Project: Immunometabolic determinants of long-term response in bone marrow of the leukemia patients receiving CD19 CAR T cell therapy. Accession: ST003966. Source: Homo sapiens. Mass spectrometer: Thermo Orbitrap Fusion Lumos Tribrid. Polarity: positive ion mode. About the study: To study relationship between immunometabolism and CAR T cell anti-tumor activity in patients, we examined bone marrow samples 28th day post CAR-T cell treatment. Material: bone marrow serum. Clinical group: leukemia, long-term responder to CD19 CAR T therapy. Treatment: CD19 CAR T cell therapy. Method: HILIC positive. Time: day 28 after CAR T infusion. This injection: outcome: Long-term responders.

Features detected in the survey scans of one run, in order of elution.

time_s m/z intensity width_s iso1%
42 280.1543 3.7e5 53 -
42 234.1490 2.0e5 54 -
42 283.1751 1.8e5 56 -
43 124.0869 1.6e6 6 -
43 328.1097 3.0e5 49 20
43 335.0108 1.6e6 3 -
43 339.9659 2.0e5 3 -
44 264.1429 4.8e5 54 -
45 429.3726 4.9e5 5 42
46 377.1664 1.2e6 60 -
46 287.0914 9.9e5 3 16
46 511.3447 2.7e5 2 -
46 287.1101 1.9e5 48 -
46 114.0913 1.5e6 5 -
46 266.1654 9.9e5 54 -
46 220.1333 5.9e5 58 -
46 537.1912 3.1e5 48 -
46 491.2896 2.6e5 3 -
47 144.9822 7.3e5 58 -
47 239.1489 5.3e5 59 -
47 376.0537 8.0e5 2 -
47 412.1790 4.8e5 2 -
47 203.0009 3.7e5 3 -
47 454.9987 2.4e5 2 -
48 229.0860 1.7e6 3 15
48 102.1277 6.9e5 8 -
48 203.0620 4.2e5 56 -
48 130.1590 3.8e5 57 -
48 251.1853 2.7e5 54 -
48 264.1808 2.2e5 52 -
49 139.1230 5.6e5 58 -
49 408.0436 5.1e5 2 -
49 138.0913 3.6e5 57 -
49 127.0389 3.4e5 2 -
49 208.0274 2.7e5 2 -
49 83.0604 1.9e6 14 -
49 440.2676 5.8e5 2 -
49 186.0583 3.8e5 2 -
49 380.1162 2.5e5 2 -
49 274.2740 1.8e5 49 -
50 152.0706 3.4e5 2 -
50 309.0462 1.6e6 2 -
50 354.1003 8.2e5 2 -
50 419.2348 5.7e5 2 -
51 633.1561 9.1e5 2 25
51 616.1293 2.8e5 2 -
51 420.1509 2.3e5 2 -
52 232.9856 4.3e5 4 -
52 610.1839 7.6e5 3 -
52 612.1831 3.9e5 2 -
52 684.2020 2.7e5 3 -
53 680.4797 1.5e6 2 41
53 464.0389 1.2e6 2 -
53 102.1277 6.4e5 11 -
53 460.2035 5.1e5 58 -
53 634.5401 4.9e5 2 -
53 652.5502 4.9e5 2 -
53 636.5554 4.8e5 3 -
53 650.5347 4.6e5 2 -
53 536.1651 4.5e5 2 -
53 384.0823 4.2e5 2 -
53 378.1698 3.6e5 57 -
53 365.3200 3.5e5 2 33
53 399.0073 2.9e5 6 -
53 268.9983 2.5e5 11 -
53 256.3000 2.5e5 56 -
53 591.4976 2.1e5 3 -
53 322.9704 1.9e5 2 -
53 596.4881 1.4e6 2 39
53 561.4509 1.3e6 2 38
53 563.4662 1.3e6 2 43
53 311.2582 1.3e6 3 22
53 355.0702 1.3e6 3 24
53 535.4352 1.1e6 2 31
53 637.3050 9.9e5 3 -
53 598.5036 9.5e5 2 54
53 654.3316 7.3e5 2 28
53 570.4724 7.0e5 2 39
53 537.4506 6.3e5 2 34
53 594.4725 5.9e5 2 -
53 506.3390 5.6e5 2 -
53 248.0590 5.5e5 3 -
53 617.5129 5.4e5 2 35
53 335.2582 5.1e5 3 -
53 628.1948 5.0e5 2 -
53 601.5189 4.9e5 2 -
53 610.5402 4.1e5 3 33
53 573.4885 4.0e5 3 -
53 575.5025 3.9e5 2 45
53 559.4351 3.8e5 3 -
53 615.4977 3.8e5 3 -
53 624.5195 3.7e5 2 -
53 568.4570 3.5e5 2 -
53 572.4875 3.3e5 2 -
53 533.4198 3.3e5 2 -
53 433.2500 3.1e5 2 -
53 626.5350 3.0e5 3 -
53 613.4839 3.0e5 3 -
53 654.5662 2.5e5 2 -
53 589.4824 2.5e5 2 -
